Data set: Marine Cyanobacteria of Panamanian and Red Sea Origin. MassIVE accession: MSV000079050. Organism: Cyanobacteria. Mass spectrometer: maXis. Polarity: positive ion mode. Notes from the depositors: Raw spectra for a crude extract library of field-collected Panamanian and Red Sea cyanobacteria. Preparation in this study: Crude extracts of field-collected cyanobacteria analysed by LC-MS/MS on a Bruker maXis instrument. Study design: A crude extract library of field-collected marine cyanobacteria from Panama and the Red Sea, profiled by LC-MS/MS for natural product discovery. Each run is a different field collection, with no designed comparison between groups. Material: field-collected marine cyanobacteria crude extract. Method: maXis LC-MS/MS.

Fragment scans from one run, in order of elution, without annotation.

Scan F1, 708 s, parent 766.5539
m/z (Th)	Abund
195.005	20
236.146	41
247.107	30
248.094	16
265.106	44
280.757	17
283.115	30
470.246	17
471.316	27
500.390	54
501.415	18
680.429	16
739.971	17
762.589	30
763.511	22
763.595	17
764.638	47
766.547	100

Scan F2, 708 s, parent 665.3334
m/z (Th)	Abund
167.034	9
225.040	12
429.097	9
473.225	11
485.234	15
493.222	8
549.285	19
559.266	50
560.279	17
561.275	11
577.283	12
587.260	26
587.315	11
588.274	13
619.300	12
620.298	16
661.457	11
665.327	100

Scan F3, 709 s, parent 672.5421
m/z (Th)	Abund
177.119	53
210.100	52
237.078	62
239.091	100
247.203	44
289.245	51
313.137	43
335.221	43
346.227	52
399.334	50
421.257	55
429.072	54
449.287	62
529.362	79
530.369	68
620.430	52
670.381	66
670.491	54

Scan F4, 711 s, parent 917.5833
m/z (Th)	Abund
415.175	67
527.302	67
552.281	29
565.250	54
566.268	40
579.258	44
635.281	29
637.305	31
639.285	39
677.974	29
693.354	28
694.344	32
731.405	43
749.425	69
750.432	42
914.675	27
915.594	39
917.582	100

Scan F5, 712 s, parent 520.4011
m/z (Th)	Abund
145.103	10
149.097	14
165.090	8
188.107	10
190.120	9
191.108	26
192.111	13
204.141	8
208.059	9
209.113	9
232.132	9
250.144	41
251.147	13
271.155	9
278.138	8
296.148	14
297.151	8
520.399	100

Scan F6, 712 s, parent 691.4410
m/z (Th)	Abund
205.083	31
223.097	6
224.103	9
233.082	14
251.090	37
252.097	15
307.149	8
325.167	10
407.168	7
459.259	7
516.323	6
519.297	14
610.463	7
631.424	15
632.434	9
688.476	6
689.475	9
691.439	100

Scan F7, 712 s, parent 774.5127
m/z (Th)	Abund
260.162	9
277.112	18
288.157	13
295.120	14
306.171	8
334.163	23
351.179	9
352.178	8
510.316	8
519.306	8
602.371	9
662.383	11
713.478	15
714.486	18
772.490	30
772.567	8
772.625	11
774.512	100

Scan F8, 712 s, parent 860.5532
m/z (Th)	Abund
219.172	23
314.185	21
321.133	25
415.174	100
471.240	76
472.238	21
527.296	52
528.305	45
563.224	30
637.300	21
675.352	25
693.359	70
694.368	32
731.415	21
749.426	41
750.428	30
858.541	35
860.550	99

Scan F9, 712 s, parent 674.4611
m/z (Th)	Abund
156.075	28
165.088	20
231.130	17
239.091	27
275.233	17
294.141	26
321.202	17
335.220	27
336.223	23
361.231	28
392.287	28
421.259	44
477.320	22
529.375	26
656.564	17
672.534	49
672.613	35
674.460	100

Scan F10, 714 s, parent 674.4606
m/z (Th)	Abund
65.930	16
199.098	16
250.141	15
267.150	16
276.118	18
289.140	19
294.132	21
335.219	41
336.217	20
391.284	18
478.316	15
577.530	16
671.453	26
671.521	17
672.543	46
672.622	68
672.741	16
674.464	100

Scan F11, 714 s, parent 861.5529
m/z (Th)	Abund
163.110	21
267.124	12
415.175	100
416.179	26
471.237	92
472.240	30
527.299	88
528.302	27
563.227	15
619.290	16
637.300	28
675.352	16
693.363	71
694.366	21
731.414	26
749.425	56
750.431	25
861.547	21

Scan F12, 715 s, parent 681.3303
m/z (Th)	Abund
479.241	5
503.242	23
504.244	6
549.286	34
550.281	12
565.289	5
575.260	6
576.276	5
593.275	77
594.279	28
595.279	7
607.286	4
635.279	10
636.290	4
677.495	21
678.497	21
679.507	12
681.329	100

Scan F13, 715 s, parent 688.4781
m/z (Th)	Abund
187.076	8
205.085	29
223.100	11
224.099	7
233.081	28
251.092	100
269.102	35
279.157	7
325.164	18
407.164	8
497.307	8
519.288	24
571.389	8
579.315	9
631.422	11
632.419	10
686.462	16
688.478	36

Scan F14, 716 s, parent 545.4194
m/z (Th)	Abund
121.063	1
142.061	4
155.071	1
171.063	2
177.056	1
210.190	2
246.136	1
278.260	1
293.137	4
294.141	1
333.165	3
347.183	2
375.222	1
419.278	7
459.300	1
511.560	1
543.381	2
545.419	100

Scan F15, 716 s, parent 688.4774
m/z (Th)	Abund
177.089	13
205.087	32
215.069	10
223.097	16
233.082	34
251.092	100
252.093	14
269.103	44
270.106	11
407.167	11
459.267	9
516.329	11
519.293	27
576.345	15
579.311	12
631.415	36
686.458	22
688.474	73

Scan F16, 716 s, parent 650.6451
m/z (Th)	Abund
115.058	9
252.268	23
264.269	100
265.272	34
266.274	10
282.278	36
368.344	8
538.337	9
631.501	12
632.633	72
633.633	39
634.648	10
635.651	8
647.431	8
647.481	28
648.380	10
648.431	12
648.487	9

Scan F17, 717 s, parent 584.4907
m/z (Th)	Abund
105.068	20
135.083	21
152.041	25
166.066	23
177.114	19
179.068	31
211.062	31
225.080	28
252.235	30
281.142	45
314.261	22
441.319	100
442.321	28
574.418	24
581.401	21
582.335	20
582.825	20
584.492	25

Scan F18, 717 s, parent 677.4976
m/z (Th)	Abund
199.041	7
241.196	6
293.175	5
421.244	11
477.386	6
492.237	6
503.243	15
549.284	16
551.340	6
593.278	29
594.274	11
635.287	7
673.547	9
673.624	6
674.352	5
674.459	43
675.465	39
677.498	100

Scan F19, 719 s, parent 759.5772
m/z (Th)	Abund
164.054	2
181.082	2
184.070	2
254.083	2
361.217	1
496.325	2
500.393	2
517.317	2
535.325	5
536.328	4
598.500	2
606.469	2
607.496	2
647.448	23
648.455	14
649.451	5
757.501	2
759.573	100

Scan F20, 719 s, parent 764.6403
m/z (Th)	Abund
184.075	10
233.117	9
236.155	12
251.087	9
307.187	9
382.217	10
500.392	28
501.389	13
598.494	18
606.472	11
648.469	25
649.452	13
651.473	9
706.550	10
760.575	100
761.578	68
762.585	63
764.629	45

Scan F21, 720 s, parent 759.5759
m/z (Th)	Abund
184.074	2
236.148	2
238.148	1
266.211	2
290.209	1
405.190	2
495.336	2
500.392	2
517.319	1
535.322	9
536.337	5
606.472	2
647.448	18
648.454	9
649.457	2
685.136	1
757.613	2
759.575	100

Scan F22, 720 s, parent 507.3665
m/z (Th)	Abund
281.034	11
395.245	6
419.917	8
475.449	6
504.492	11
505.346	30
505.429	9
507.365	100

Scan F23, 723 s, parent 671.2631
m/z (Th)	Abund
205.084	9
225.075	9
251.093	15
481.191	11
494.185	10
533.178	10
536.246	9
585.247	9
593.228	36
594.229	11
610.462	20
621.221	12
653.248	15
655.248	10
668.622	9
669.447	9
669.618	20
671.262	100

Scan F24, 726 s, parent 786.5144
m/z (Th)	Abund
300.160	9
301.160	6
318.172	11
328.148	9
346.166	22
347.167	6
421.245	7
533.831	6
554.339	6
666.466	9
674.394	7
675.402	7
705.539	8
726.487	16
727.507	10
728.514	7
784.523	7
786.510	100

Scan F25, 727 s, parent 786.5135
m/z (Th)	Abund
122.096	4
254.151	6
256.167	4
272.164	9
282.147	7
300.161	12
318.169	10
328.151	8
346.165	27
347.168	8
364.172	8
531.295	5
554.344	5
614.365	11
666.469	8
726.489	18
727.500	11
786.512	100

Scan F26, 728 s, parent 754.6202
m/z (Th)	Abund
163.073	16
173.078	22
181.050	57
191.074	23
207.065	18
235.059	15
253.071	50
271.080	33
383.209	30
423.193	16
495.329	97
496.332	19
535.329	31
607.453	40
608.456	15
647.449	100
711.371	22
751.579	19

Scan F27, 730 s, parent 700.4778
m/z (Th)	Abund
256.130	6
261.108	5
274.142	7
284.134	3
292.154	4
302.137	9
317.169	3
320.149	21
321.152	4
416.204	4
528.329	20
529.338	4
588.347	8
589.360	5
640.456	17
641.459	6
698.530	5
700.474	100

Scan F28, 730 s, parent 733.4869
m/z (Th)	Abund
161.058	14
163.073	29
181.049	29
181.086	13
191.070	11
209.082	22
235.056	11
253.072	62
271.083	43
383.207	34
384.213	11
449.214	14
474.372	12
495.329	34
561.336	17
598.505	11
730.521	11
733.486	100

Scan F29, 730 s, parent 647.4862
m/z (Th)	Abund
121.102	7
122.109	6
252.267	12
263.267	5
264.269	79
265.271	16
282.278	22
283.280	10
310.221	6
474.357	7
614.625	6
615.625	8
632.630	81
633.638	21
634.639	8
645.479	7
645.535	11
647.483	100

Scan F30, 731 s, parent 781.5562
m/z (Th)	Abund
254.152	29
272.165	27
282.146	27
300.160	44
318.170	24
328.150	32
346.164	100
347.173	23
364.173	24
420.239	32
554.340	22
592.380	25
614.366	26
666.467	22
674.387	25
726.493	69
777.555	20
781.552	25

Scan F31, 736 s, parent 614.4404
m/z (Th)	Abund
109.100	3
159.116	4
217.181	3
256.140	3
309.226	3
316.113	4
373.179	3
390.187	14
391.191	3
428.242	3
446.248	6
502.314	27
503.313	11
566.056	3
589.952	3
611.477	4
612.650	3
614.438	100

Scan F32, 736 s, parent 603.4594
m/z (Th)	Abund
108.080	7
177.108	9
207.063	7
215.092	6
225.076	7
247.091	7
264.272	5
491.318	6
510.065	7
519.361	6
600.417	11
600.561	13
601.424	11
601.462	13
603.457	100

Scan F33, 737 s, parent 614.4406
m/z (Th)	Abund
221.041	2
239.096	2
316.114	2
335.131	1
372.179	3
390.189	11
391.191	3
428.233	2
433.967	1
446.252	3
447.255	1
502.088	1
502.314	27
503.314	13
504.316	2
558.379	3
612.601	1
614.439	100

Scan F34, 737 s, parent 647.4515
m/z (Th)	Abund
252.268	3
264.269	25
265.270	5
282.280	9
423.201	5
424.202	3
501.335	2
535.325	11
536.325	8
537.331	2
614.624	3
632.635	23
633.636	8
644.439	2
644.550	2
645.478	4
645.553	3
647.449	100

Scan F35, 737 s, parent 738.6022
m/z (Th)	Abund
146.117	28
163.076	32
181.049	55
207.064	16
209.081	16
235.061	33
253.070	100
254.076	17
271.079	46
272.084	12
383.207	50
495.330	44
496.340	20
500.392	13
734.483	15
735.487	23
736.508	11
736.604	17

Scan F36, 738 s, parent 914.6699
m/z (Th)	Abund
261.115	32
333.094	25
351.107	53
503.244	26
552.273	39
565.247	43
566.242	26
579.258	49
580.264	45
607.255	40
608.259	33
639.280	42
640.278	38
746.496	28
857.605	39
858.613	27
912.646	28
914.661	100

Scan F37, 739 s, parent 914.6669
m/z (Th)	Abund
305.105	40
333.099	49
351.108	63
503.241	37
552.273	45
565.244	71
579.261	87
580.261	41
607.251	50
608.256	43
639.283	95
857.606	56
858.613	36
885.551	33
886.548	32
911.631	35
912.658	44
914.670	100

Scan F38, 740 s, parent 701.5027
m/z (Th)	Abund
214.135	8
245.160	8
256.136	22
292.108	8
294.067	11
365.285	8
375.187	9
432.240	8
459.320	17
459.385	8
477.255	8
528.331	10
589.384	17
590.374	9
640.454	16
641.464	9
698.660	8
701.500	100

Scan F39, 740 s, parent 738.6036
m/z (Th)	Abund
146.118	34
161.058	20
163.074	66
181.049	78
181.083	18
191.071	15
207.064	38
209.079	29
235.060	40
253.070	100
271.081	56
383.205	67
495.328	30
498.372	17
608.460	16
735.497	28
736.506	26
736.606	25

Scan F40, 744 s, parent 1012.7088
m/z (Th)	Abund
105.066	8
147.123	8
219.102	8
342.180	8
344.182	8
358.159	9
389.179	10
406.192	10
411.136	10
510.356	7
551.286	8
646.852	8
734.218	7
735.222	9
955.699	9
1009.597	24
1010.731	7
1012.705	100

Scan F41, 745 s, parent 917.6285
m/z (Th)	Abund
305.098	9
351.109	27
503.240	8
552.269	15
565.244	23
566.242	8
579.260	37
580.264	12
606.247	8
607.252	22
608.256	8
639.282	21
640.282	8
805.510	8
857.610	19
914.671	14
915.661	11
917.629	100

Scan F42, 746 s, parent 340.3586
m/z (Th)	Abund
48.061	5
111.120	7
301.933	5
338.342	14
340.358	100

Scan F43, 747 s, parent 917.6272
m/z (Th)	Abund
351.106	21
503.238	11
552.273	12
565.243	16
579.263	33
580.263	18
607.255	19
608.256	8
639.279	25
640.286	13
745.490	8
857.610	13
885.545	12
914.593	11
914.663	13
915.599	11
915.660	11
917.625	100

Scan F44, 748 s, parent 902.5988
m/z (Th)	Abund
214.123	11
311.294	14
479.278	12
559.227	9
607.258	21
609.240	11
625.268	23
627.251	14
628.256	12
846.546	11
885.543	13
898.625	16
899.506	22
899.590	48
900.513	22
900.584	56
900.649	14
902.591	100

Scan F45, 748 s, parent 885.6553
m/z (Th)	Abund
146.118	45
257.235	29
300.153	20
400.170	20
499.244	21
531.236	38
533.249	25
591.264	22
593.272	22
608.271	58
609.267	31
610.270	37
775.543	21
826.587	31
827.572	28
869.553	21
883.641	32
885.653	100

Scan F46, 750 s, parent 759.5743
m/z (Th)	Abund
236.066	6
280.151	6
392.280	6
482.384	5
494.345	11
500.399	11
535.325	18
536.330	6
537.325	7
592.390	7
607.480	9
647.452	30
648.458	13
649.461	12
650.455	5
712.570	5
757.540	13
759.571	100

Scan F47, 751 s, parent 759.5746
m/z (Th)	Abund
144.102	7
236.142	9
262.144	7
313.290	6
323.118	7
495.339	6
500.383	6
517.303	7
523.383	7
535.315	21
606.476	8
607.471	6
644.396	7
647.445	25
648.453	16
757.535	13
757.602	12
759.573	100

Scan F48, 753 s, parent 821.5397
m/z (Th)	Abund
256.169	12
259.096	27
277.105	11
283.118	11
305.102	36
323.114	29
324.117	15
477.317	14
647.371	16
707.461	11
759.502	24
760.503	17
761.507	15
817.581	12
818.562	20
818.652	21
819.523	100
821.537	49

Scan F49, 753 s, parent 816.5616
m/z (Th)	Abund
259.097	29
260.104	22
283.118	19
287.086	18
305.100	52
306.102	23
323.112	62
325.131	18
379.174	33
391.213	17
753.539	18
756.549	23
759.503	38
760.523	19
812.703	18
813.557	42
814.549	68
816.559	100

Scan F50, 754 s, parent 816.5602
m/z (Th)	Abund
231.103	12
277.106	28
305.100	30
323.112	61
324.121	13
362.161	20
379.178	23
587.354	12
647.368	12
699.497	14
704.430	14
753.533	20
754.556	13
756.535	12
759.498	22
813.557	25
814.551	28
816.558	100

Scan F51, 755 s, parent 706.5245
m/z (Th)	Abund
291.264	8
306.132	19
308.138	7
324.146	23
334.124	11
334.872	8
436.267	10
438.282	9
458.384	12
482.275	28
483.289	11
550.394	13
594.395	13
595.396	10
702.514	7
703.514	14
704.474	9
706.523	100

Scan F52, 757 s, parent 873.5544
m/z (Th)	Abund
343.207	5
401.275	4
449.357	7
462.220	5
535.234	100
536.239	35
537.235	10
567.264	5
594.247	41
595.254	100
596.256	35
597.259	11
661.789	4
869.713	6
870.595	4
871.566	5
871.628	4
873.553	92

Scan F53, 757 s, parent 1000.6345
m/z (Th)	Abund
365.153	9
377.128	15
381.197	11
398.189	9
426.186	11
445.210	11
513.859	9
884.543	11
940.611	11
941.623	18
942.617	9
943.641	12
996.682	9
997.702	10
998.184	8
998.667	15
998.709	21
1000.635	100

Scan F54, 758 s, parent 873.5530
m/z (Th)	Abund
122.099	3
535.234	81
536.238	31
537.243	5
594.246	39
595.255	100
596.257	46
597.268	6
873.553	93

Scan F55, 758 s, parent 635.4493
m/z (Th)	Abund
138.155	3
189.088	3
191.177	2
353.212	2
409.184	5
411.195	6
521.310	9
523.325	13
524.329	5
526.327	2
579.389	2
621.546	3
632.458	6
632.521	2
632.579	3
633.153	3
633.435	52
635.451	100

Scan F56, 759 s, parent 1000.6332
m/z (Th)	Abund
297.098	10
320.192	9
355.065	11
356.074	10
371.103	10
377.132	8
380.187	11
444.200	11
446.211	9
824.514	13
881.589	9
940.607	14
941.617	12
996.621	11
997.703	16
998.275	9
998.684	11
1000.632	100

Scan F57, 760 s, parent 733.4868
m/z (Th)	Abund
207.101	7
235.096	7
243.066	3
249.116	4
261.078	4
279.087	15
280.089	5
297.095	10
449.217	4
498.375	3
561.340	6
562.343	4
621.360	15
673.464	12
674.465	7
730.521	5
731.524	5
733.484	100

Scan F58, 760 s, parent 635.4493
m/z (Th)	Abund
136.059	4
264.263	3
311.289	3
337.129	4
353.225	8
409.182	7
411.199	6
521.311	5
522.310	7
523.320	13
524.316	8
577.359	4
632.382	3
632.450	6
632.493	4
633.438	38
633.577	4
635.449	100

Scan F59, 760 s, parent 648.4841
m/z (Th)	Abund
122.093	15
190.124	20
263.118	11
264.268	68
265.272	18
282.281	17
286.141	31
304.151	26
322.171	11
332.223	11
378.229	27
406.224	21
407.217	9
614.622	10
632.634	66
633.638	28
645.491	11
648.482	100

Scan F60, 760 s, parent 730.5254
m/z (Th)	Abund
189.090	20
207.101	33
217.087	26
233.082	18
235.097	30
251.092	20
261.075	18
279.086	100
297.097	45
505.283	21
561.338	45
617.400	19
618.399	29
621.360	29
673.465	56
674.466	40
728.514	29
730.521	84

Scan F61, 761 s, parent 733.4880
m/z (Th)	Abund
189.090	4
207.101	6
233.080	4
235.096	3
243.070	2
251.094	2
261.075	3
279.085	16
280.087	4
297.095	8
561.337	12
562.347	3
621.363	5
673.464	11
674.467	2
730.519	10
731.522	5
733.485	100

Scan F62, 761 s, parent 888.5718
m/z (Th)	Abund
272.202	8
531.238	36
532.239	9
549.249	5
550.248	8
590.259	6
591.259	20
592.261	17
608.266	35
609.269	67
610.277	38
611.282	12
775.526	7
776.525	5
777.561	6
827.534	6
886.657	7
888.569	100

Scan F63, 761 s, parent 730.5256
m/z (Th)	Abund
189.092	17
207.101	29
217.087	23
233.080	32
235.096	37
251.090	22
261.078	42
279.086	96
297.094	44
353.164	26
449.213	22
561.339	38
562.344	19
618.396	19
621.362	34
673.462	100
674.470	25
730.522	77

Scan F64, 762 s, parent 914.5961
m/z (Th)	Abund
351.108	24
418.186	17
521.248	10
552.270	12
565.246	15
579.258	40
580.263	16
607.255	27
639.277	49
640.283	12
799.549	10
854.576	11
857.603	11
885.551	14
886.554	9
911.662	14
912.653	10
914.596	100

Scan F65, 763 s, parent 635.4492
m/z (Th)	Abund
108.084	11
123.129	8
170.044	6
313.180	6
340.258	8
353.116	6
409.187	13
521.303	27
522.302	10
523.322	10
579.381	7
588.025	8
595.316	8
632.435	10
632.530	10
633.328	6
633.431	100
635.447	65

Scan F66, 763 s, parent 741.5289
m/z (Th)	Abund
121.098	7
184.075	7
253.072	11
456.351	8
482.386	7
499.371	10
500.403	21
655.490	18
656.484	14
694.481	8
723.588	9
725.570	8
738.519	11
738.625	30
739.380	7
739.516	8
739.625	25
741.526	100

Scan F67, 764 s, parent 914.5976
m/z (Th)	Abund
305.105	14
351.106	25
418.186	22
503.244	22
521.249	12
552.270	13
565.243	17
579.260	36
580.263	19
606.245	13
607.254	23
608.257	15
639.279	32
640.283	18
854.577	12
855.589	13
885.549	13
914.593	100

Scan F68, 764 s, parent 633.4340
m/z (Th)	Abund
191.181	7
241.103	5
264.268	7
347.126	6
391.187	5
409.184	12
410.173	6
465.248	7
521.306	22
522.309	17
523.322	10
532.364	4
532.397	6
577.374	6
614.600	6
631.455	9
631.542	5
633.435	100

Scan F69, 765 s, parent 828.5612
m/z (Th)	Abund
257.176	7
289.160	6
302.186	6
306.169	6
307.174	6
328.158	6
334.167	14
374.157	16
392.171	8
604.308	6
658.432	6
716.439	8
718.443	12
768.540	12
769.537	9
770.562	7
771.559	9
828.559	100

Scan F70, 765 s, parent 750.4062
m/z (Th)	Abund
306.098	3
417.300	5
465.305	3
472.354	6
495.293	12
496.294	4
636.401	4
693.352	8
695.347	3
709.381	100
709.494	4
710.385	37
711.378	49
712.381	27
713.373	5
714.387	4
747.513	6
748.529	16

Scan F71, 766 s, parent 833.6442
m/z (Th)	Abund
122.093	10
249.113	10
277.105	15
288.155	9
295.118	18
334.162	16
335.166	10
531.238	10
606.280	10
658.422	26
659.433	13
719.464	14
771.554	15
829.567	21
830.574	81
831.475	12
831.581	100
833.646	39

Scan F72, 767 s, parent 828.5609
m/z (Th)	Abund
231.105	7
256.168	6
265.067	8
277.101	8
282.150	8
288.158	7
295.117	16
302.179	7
334.162	19
335.168	6
374.163	11
656.411	8
716.435	7
718.450	7
768.536	17
769.541	8
770.555	13
828.560	100

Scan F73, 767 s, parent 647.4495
m/z (Th)	Abund
121.065	6
190.123	13
193.052	9
211.061	9
229.073	5
264.267	22
277.160	5
286.146	19
294.134	9
304.157	8
423.194	6
462.277	6
535.326	17
536.324	9
632.633	33
633.635	6
645.493	8
647.449	100

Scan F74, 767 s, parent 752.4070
m/z (Th)	Abund
495.293	5
538.469	3
693.350	8
694.353	4
709.382	100
710.383	64
711.380	64
712.381	27
713.380	6
748.511	4
749.522	21
750.519	11
752.397	4
